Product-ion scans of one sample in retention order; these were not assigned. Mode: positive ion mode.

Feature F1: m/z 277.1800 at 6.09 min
99.987 (10%)
104.108 (24%)
115.976 (14%)
123.021 (9%)
125.005 (14%)
131.000 (11%)
147.044 (100%)
154.944 (11%)
160.126 (12%)
162.943 (12%)
165.058 (14%)
174.902 (22%)
183.911 (25%)
184.073 (36%)
188.971 (13%)
197.103 (11%)
201.921 (19%)
203.104 (24%)
204.105 (13%)
228.911 (14%)
234.137 (11%)
244.025 (10%)

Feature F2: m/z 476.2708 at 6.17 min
120.966 (19%)
131.050 (10%)
145.998 (10%)
176.994 (23%)
195.003 (10%)
206.015 (9%)
217.049 (14%)
234.950 (14%)
250.174 (12%)
265.067 (9%)
282.277 (15%)
313.274 (24%)
314.268 (19%)
348.178 (9%)
360.216 (10%)
373.856 (13%)
413.250 (12%)
417.296 (11%)
433.231 (100%)
451.241 (9%)
457.124 (13%)
474.194 (11%)

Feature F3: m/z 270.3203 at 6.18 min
77.004 (19%)
81.071 (28%)
83.059 (28%)
100.111 (30%)
102.128 (30%)
109.102 (51%)
145.104 (33%)
152.059 (28%)
155.089 (26%)
158.927 (22%)
161.073 (37%)
174.989 (23%)
175.886 (19%)
183.884 (29%)
186.223 (100%)
187.904 (24%)
201.013 (34%)
215.913 (23%)
216.981 (26%)
248.880 (25%)
254.210 (24%)

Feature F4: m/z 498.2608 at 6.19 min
86.100 (2%)
104.107 (26%)
105.112 (3%)
124.999 (3%)
184.073 (100%)
185.076 (8%)
186.075 (3%)
258.108 (5%)
313.269 (3%)
478.335 (4%)
496.342 (15%)

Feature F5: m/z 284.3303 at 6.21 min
90.903 (10%)
95.084 (10%)
136.930 (8%)
147.882 (8%)
148.062 (13%)
156.891 (8%)
184.075 (25%)
185.983 (9%)
188.882 (9%)
204.046 (10%)
206.862 (9%)
208.009 (9%)
212.985 (12%)
215.892 (9%)
220.882 (14%)
224.102 (8%)
236.897 (21%)
247.201 (8%)
263.899 (8%)
264.115 (8%)
281.909 (9%)
284.329 (100%)

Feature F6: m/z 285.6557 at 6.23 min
103.076 (58%)
104.108 (34%)
112.987 (33%)
120.963 (37%)
124.998 (49%)
149.137 (37%)
158.007 (46%)
171.089 (37%)
184.073 (100%)
184.883 (35%)
191.069 (50%)
192.957 (44%)
198.966 (33%)
200.864 (37%)
208.067 (44%)
220.933 (39%)
229.861 (53%)
233.905 (39%)
235.897 (34%)
236.985 (48%)
274.960 (37%)
284.031 (37%)

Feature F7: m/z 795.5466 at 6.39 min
133.974 (7%)
164.997 (6%)
174.998 (6%)
184.070 (6%)
220.032 (11%)
233.174 (7%)
253.140 (7%)
279.123 (7%)
339.263 (7%)
399.684 (7%)
518.489 (9%)
522.616 (6%)
542.497 (14%)
546.745 (6%)
567.945 (8%)
626.999 (6%)
666.484 (14%)
670.942 (9%)
682.490 (6%)
725.579 (7%)
792.686 (8%)
795.542 (100%)

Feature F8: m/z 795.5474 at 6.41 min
184.077 (6%)
193.932 (7%)
244.984 (7%)
264.271 (8%)
312.137 (8%)
319.127 (8%)
328.063 (6%)
380.162 (6%)
395.412 (5%)
417.966 (5%)
426.723 (5%)
437.193 (6%)
454.202 (6%)
459.240 (6%)
497.133 (6%)
533.046 (7%)
542.493 (5%)
583.620 (6%)
612.996 (5%)
725.568 (6%)
741.563 (8%)
795.546 (100%)

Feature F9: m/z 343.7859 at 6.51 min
82.066 (6%)
86.095 (9%)
95.016 (19%)
118.971 (11%)
150.137 (10%)
153.937 (8%)
163.079 (17%)
176.022 (12%)
184.072 (100%)
185.081 (23%)
238.916 (14%)
239.889 (8%)
248.875 (8%)
257.905 (6%)
260.106 (8%)
264.271 (94%)
275.200 (9%)
282.104 (7%)
320.858 (7%)
323.119 (10%)
326.310 (10%)
341.363 (7%)

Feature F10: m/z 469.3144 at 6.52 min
122.069 (8%)
134.998 (6%)
157.058 (7%)
161.098 (6%)
185.887 (7%)
195.919 (8%)
197.130 (8%)
210.035 (10%)
225.992 (9%)
247.052 (8%)
251.973 (10%)
281.050 (8%)
295.827 (7%)
340.199 (8%)
344.116 (6%)
394.232 (7%)
397.254 (11%)
398.257 (15%)
423.222 (7%)
467.297 (8%)
467.439 (7%)
469.318 (100%)

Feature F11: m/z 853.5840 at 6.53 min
137.096 (7%)
146.980 (8%)
191.910 (10%)
246.125 (8%)
250.864 (9%)
281.109 (11%)
298.016 (8%)
305.985 (8%)
311.292 (7%)
387.276 (10%)
401.320 (8%)
422.221 (8%)
426.229 (9%)
444.304 (8%)
486.947 (8%)
573.918 (7%)
605.001 (7%)
617.165 (7%)
623.101 (8%)
630.954 (9%)
635.087 (9%)
853.587 (100%)

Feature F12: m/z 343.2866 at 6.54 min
97.048 (7%)
105.033 (8%)
111.047 (7%)
123.079 (7%)
130.115 (10%)
178.908 (8%)
184.074 (100%)
185.074 (6%)
198.222 (11%)
264.270 (54%)
267.028 (5%)
268.859 (7%)
271.118 (10%)
284.131 (5%)
302.152 (6%)
317.822 (6%)
326.742 (8%)
329.127 (6%)
341.199 (6%)
341.220 (7%)
341.269 (6%)
341.358 (9%)

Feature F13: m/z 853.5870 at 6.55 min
104.990 (4%)
149.014 (4%)
265.991 (4%)
281.098 (5%)
319.232 (4%)
324.086 (4%)
361.022 (4%)
393.285 (4%)
451.270 (6%)
592.946 (4%)
594.169 (4%)
666.468 (7%)
667.519 (4%)
744.023 (4%)
768.470 (4%)
794.858 (4%)
810.990 (4%)
833.458 (5%)
840.433 (4%)
849.433 (4%)
851.438 (5%)
853.588 (100%)

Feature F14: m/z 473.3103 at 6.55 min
83.091 (12%)
104.058 (8%)
162.909 (6%)
163.925 (7%)
169.051 (8%)
182.003 (6%)
183.048 (11%)
184.885 (6%)
190.102 (10%)
198.131 (7%)
200.954 (6%)
213.921 (6%)
216.120 (7%)
264.877 (6%)
293.097 (10%)
317.373 (10%)
358.277 (6%)
415.254 (7%)
415.307 (7%)
421.718 (6%)
470.383 (10%)
473.306 (100%)

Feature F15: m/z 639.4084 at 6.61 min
87.094 (8%)
125.005 (6%)
133.972 (6%)
144.065 (6%)
158.092 (5%)
164.919 (5%)
184.889 (12%)
246.124 (6%)
252.267 (9%)
264.263 (5%)
277.168 (5%)
295.144 (5%)
338.241 (5%)
345.238 (9%)
347.167 (5%)
368.968 (5%)
439.321 (6%)
498.797 (7%)
556.372 (5%)
582.327 (5%)
637.119 (7%)
639.408 (100%)

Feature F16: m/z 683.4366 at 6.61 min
80.948 (4%)
117.051 (4%)
128.957 (6%)
134.082 (4%)
136.979 (5%)
158.983 (4%)
161.128 (6%)
178.120 (4%)
182.134 (4%)
271.044 (4%)
279.227 (4%)
322.831 (4%)
323.246 (5%)
341.218 (6%)
360.314 (4%)
411.799 (5%)
421.243 (6%)
505.358 (5%)
557.577 (4%)
593.100 (5%)
647.406 (4%)
683.431 (100%)

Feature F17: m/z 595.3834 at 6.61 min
82.944 (5%)
121.033 (5%)
123.042 (6%)
163.024 (3%)
167.011 (5%)
184.072 (5%)
256.080 (4%)
282.280 (3%)
305.094 (4%)
319.225 (3%)
327.914 (4%)
366.193 (3%)
367.246 (3%)
430.402 (3%)
431.292 (4%)
431.950 (3%)
509.265 (5%)
531.384 (3%)
584.487 (3%)
591.880 (5%)
592.418 (4%)
595.381 (100%)

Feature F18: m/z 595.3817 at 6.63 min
162.907 (7%)
171.118 (5%)
184.072 (6%)
234.981 (7%)
243.056 (5%)
245.049 (4%)
268.823 (6%)
286.299 (5%)
289.113 (5%)
333.076 (4%)
341.203 (4%)
344.974 (4%)
397.020 (4%)
402.975 (6%)
469.242 (4%)
475.264 (4%)
510.263 (9%)
566.246 (4%)
579.533 (4%)
592.399 (10%)
593.476 (4%)
595.383 (100%)

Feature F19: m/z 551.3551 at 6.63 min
103.052 (4%)
184.073 (7%)
226.179 (3%)
251.119 (3%)
252.268 (9%)
254.275 (2%)
264.268 (100%)
265.272 (25%)
266.292 (3%)
278.284 (4%)
282.279 (12%)
283.279 (2%)
293.126 (3%)
296.294 (3%)
340.082 (3%)
377.242 (2%)
404.370 (3%)
437.258 (6%)
516.521 (3%)
534.527 (3%)
548.362 (3%)
551.353 (35%)

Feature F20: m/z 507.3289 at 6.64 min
117.964 (10%)
121.027 (10%)
125.964 (10%)
128.107 (12%)
133.101 (13%)
142.933 (13%)
159.117 (10%)
161.091 (9%)
184.072 (16%)
202.080 (9%)
238.963 (9%)
240.228 (9%)
246.134 (9%)
256.256 (10%)
273.155 (9%)
293.166 (11%)
339.139 (9%)
422.814 (9%)
449.141 (11%)
473.172 (10%)
490.318 (10%)
507.331 (100%)

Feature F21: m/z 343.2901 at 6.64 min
82.066 (8%)
124.999 (7%)
162.905 (6%)
182.019 (8%)
184.048 (6%)
184.074 (100%)
185.074 (8%)
186.077 (7%)
195.073 (7%)
196.972 (9%)
211.892 (7%)
235.132 (9%)
261.874 (9%)
264.268 (62%)
265.256 (8%)
266.259 (7%)
341.222 (6%)
341.267 (34%)
341.353 (6%)

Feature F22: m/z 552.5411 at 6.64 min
82.065 (5%)
95.086 (3%)
120.088 (3%)
127.966 (3%)
184.072 (9%)
203.100 (3%)
252.269 (18%)
253.268 (5%)
264.227 (3%)
264.270 (100%)
265.091 (3%)
265.275 (24%)
266.269 (6%)
274.065 (3%)
278.284 (7%)
282.283 (18%)
283.282 (7%)
298.288 (3%)
311.191 (3%)
411.095 (3%)
550.336 (3%)
550.634 (9%)

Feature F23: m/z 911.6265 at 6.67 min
139.988 (7%)
140.068 (12%)
181.045 (6%)
226.128 (7%)
299.918 (7%)
410.886 (8%)
502.915 (7%)
504.163 (7%)
505.129 (6%)
513.577 (7%)
516.879 (9%)
517.273 (8%)
539.163 (7%)
542.488 (12%)
574.519 (7%)
601.413 (8%)
694.006 (6%)
741.546 (6%)
796.016 (7%)
819.557 (6%)
820.481 (6%)
911.626 (100%)

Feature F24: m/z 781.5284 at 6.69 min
82.945 (9%)
105.110 (9%)
162.908 (12%)
184.071 (35%)
223.059 (8%)
264.265 (17%)
282.292 (10%)
284.003 (8%)
321.247 (9%)
361.251 (9%)
455.083 (8%)
455.331 (10%)
510.787 (12%)
524.820 (8%)
542.494 (18%)
543.467 (10%)
587.364 (8%)
666.484 (29%)
667.512 (13%)
725.556 (22%)
758.821 (9%)
781.537 (100%)

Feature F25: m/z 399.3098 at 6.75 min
76.933 (10%)
86.097 (18%)
90.979 (9%)
117.957 (10%)
120.956 (10%)
133.977 (14%)
141.091 (10%)
175.152 (15%)
184.074 (67%)
185.051 (14%)
188.031 (10%)
194.044 (12%)
235.040 (10%)
244.105 (10%)
257.819 (10%)
264.106 (11%)
264.274 (21%)
298.280 (16%)
303.140 (11%)
332.321 (12%)
338.276 (9%)
399.308 (100%)

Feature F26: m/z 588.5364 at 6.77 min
135.120 (9%)
184.072 (10%)
184.885 (7%)
202.899 (7%)
205.090 (6%)
264.266 (8%)
269.251 (7%)
282.813 (7%)
347.202 (6%)
355.265 (7%)
379.033 (6%)
428.021 (7%)
435.264 (6%)
451.966 (6%)
457.055 (7%)
460.173 (8%)
476.906 (9%)
478.253 (6%)
488.990 (7%)
523.159 (6%)
586.450 (6%)
588.532 (100%)

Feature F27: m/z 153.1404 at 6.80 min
83.063 (2%)
84.935 (2%)
96.079 (5%)
98.084 (12%)
109.077 (1%)
110.063 (1%)
112.097 (2%)
118.967 (1%)
119.951 (2%)
120.085 (2%)
122.140 (1%)
124.942 (1%)
125.106 (3%)
126.110 (3%)
136.029 (1%)
153.138 (100%)

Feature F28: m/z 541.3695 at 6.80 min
123.078 (3%)
135.122 (4%)
167.182 (3%)
180.020 (3%)
200.950 (8%)
248.242 (4%)
252.268 (15%)
253.267 (6%)
264.269 (100%)
265.271 (23%)
282.279 (16%)
288.163 (4%)
311.292 (7%)
320.045 (3%)
390.241 (3%)
393.757 (4%)
397.313 (3%)
407.249 (7%)
469.315 (7%)
481.324 (3%)
523.504 (3%)
541.371 (40%)

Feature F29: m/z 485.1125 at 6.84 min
107.079 (10%)
113.087 (8%)
141.128 (8%)
148.959 (7%)
178.996 (11%)
185.033 (11%)
186.160 (9%)
205.080 (8%)
233.159 (10%)
235.121 (7%)
246.247 (9%)
301.102 (9%)
307.208 (9%)
312.170 (9%)
345.149 (10%)
379.272 (9%)
391.230 (8%)
399.208 (10%)
471.346 (8%)
482.399 (14%)
483.312 (8%)
485.116 (100%)

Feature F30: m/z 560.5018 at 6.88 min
99.079 (6%)
128.949 (6%)
184.074 (12%)
184.887 (9%)
210.990 (5%)
224.098 (6%)
227.059 (6%)
264.271 (18%)
281.257 (8%)
283.267 (9%)
285.275 (5%)
296.299 (6%)
310.321 (7%)
312.308 (9%)
335.187 (7%)
361.175 (6%)
371.769 (6%)
434.312 (6%)
513.363 (7%)
516.324 (5%)
536.387 (5%)
560.504 (100%)

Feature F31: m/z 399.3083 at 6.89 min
125.001 (7%)
135.118 (6%)
143.003 (4%)
154.055 (5%)
184.073 (31%)
194.038 (4%)
219.212 (5%)
226.042 (6%)
243.074 (4%)
249.188 (4%)
251.087 (5%)
252.268 (13%)
264.265 (4%)
266.193 (5%)
268.111 (5%)
278.080 (5%)
287.136 (5%)
298.273 (20%)
299.236 (4%)
340.357 (5%)
363.302 (6%)
399.307 (100%)

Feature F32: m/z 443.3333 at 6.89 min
80.937 (5%)
97.034 (11%)
115.966 (6%)
117.054 (6%)
117.982 (5%)
159.079 (7%)
167.019 (9%)
196.992 (6%)
200.053 (10%)
202.980 (5%)
203.104 (7%)
267.034 (7%)
323.119 (5%)
340.291 (10%)
341.296 (8%)
346.207 (6%)
361.189 (8%)
364.826 (5%)
389.268 (5%)
400.208 (5%)
440.347 (5%)
443.333 (100%)

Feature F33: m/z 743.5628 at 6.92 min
125.073 (1%)
143.106 (1%)
189.054 (2%)
233.117 (2%)
264.272 (1%)
270.962 (1%)
299.881 (1%)
336.220 (1%)
353.257 (2%)
437.285 (1%)
555.395 (1%)
558.490 (2%)
560.495 (2%)
577.440 (5%)
578.438 (2%)
601.514 (2%)
602.522 (2%)
664.360 (1%)
664.930 (1%)
683.476 (3%)
740.571 (1%)
743.565 (100%)

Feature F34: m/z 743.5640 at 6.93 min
80.947 (1%)
90.975 (1%)
173.118 (1%)
177.094 (1%)
184.068 (1%)
193.150 (1%)
264.264 (1%)
309.169 (1%)
325.211 (1%)
337.236 (1%)
558.484 (2%)
559.504 (1%)
560.492 (1%)
577.451 (2%)
601.520 (1%)
682.500 (1%)
717.803 (1%)
739.569 (1%)
740.572 (1%)
741.484 (1%)
741.543 (1%)
743.564 (100%)

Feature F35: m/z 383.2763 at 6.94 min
80.946 (4%)
99.045 (4%)
100.954 (3%)
142.979 (3%)
158.960 (3%)
161.011 (4%)
177.006 (3%)
184.075 (3%)
186.889 (3%)
203.016 (3%)
214.042 (4%)
240.005 (4%)
247.235 (3%)
261.035 (5%)
275.970 (4%)
303.268 (5%)
323.098 (3%)
340.245 (4%)
350.181 (5%)
381.253 (3%)
381.309 (3%)
383.277 (100%)

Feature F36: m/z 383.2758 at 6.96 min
95.084 (7%)
105.068 (9%)
112.077 (10%)
117.959 (8%)
139.112 (13%)
140.072 (12%)
147.012 (11%)
179.102 (11%)
188.981 (9%)
199.993 (8%)
200.999 (12%)
208.064 (8%)
211.959 (9%)
234.192 (10%)
269.223 (9%)
282.275 (10%)
298.101 (9%)
316.168 (8%)
326.164 (10%)
381.205 (9%)
381.329 (14%)
383.277 (100%)

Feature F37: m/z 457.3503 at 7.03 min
80.951 (2%)
123.043 (2%)
171.029 (2%)
172.120 (2%)
182.044 (2%)
182.964 (2%)
184.888 (4%)
215.177 (3%)
252.869 (4%)
255.105 (2%)
292.143 (2%)
294.106 (2%)
315.162 (2%)
321.122 (2%)
375.152 (2%)
381.176 (2%)
400.778 (2%)
438.327 (2%)
454.361 (2%)
455.278 (5%)
455.332 (7%)
457.348 (100%)

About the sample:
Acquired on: maXis
Study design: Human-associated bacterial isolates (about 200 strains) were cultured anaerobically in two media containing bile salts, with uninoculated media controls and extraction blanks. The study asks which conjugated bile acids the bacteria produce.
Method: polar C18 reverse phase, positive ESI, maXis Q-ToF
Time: 72 h anaerobic incubation
Run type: medium control
Extract: methanol
Dataset: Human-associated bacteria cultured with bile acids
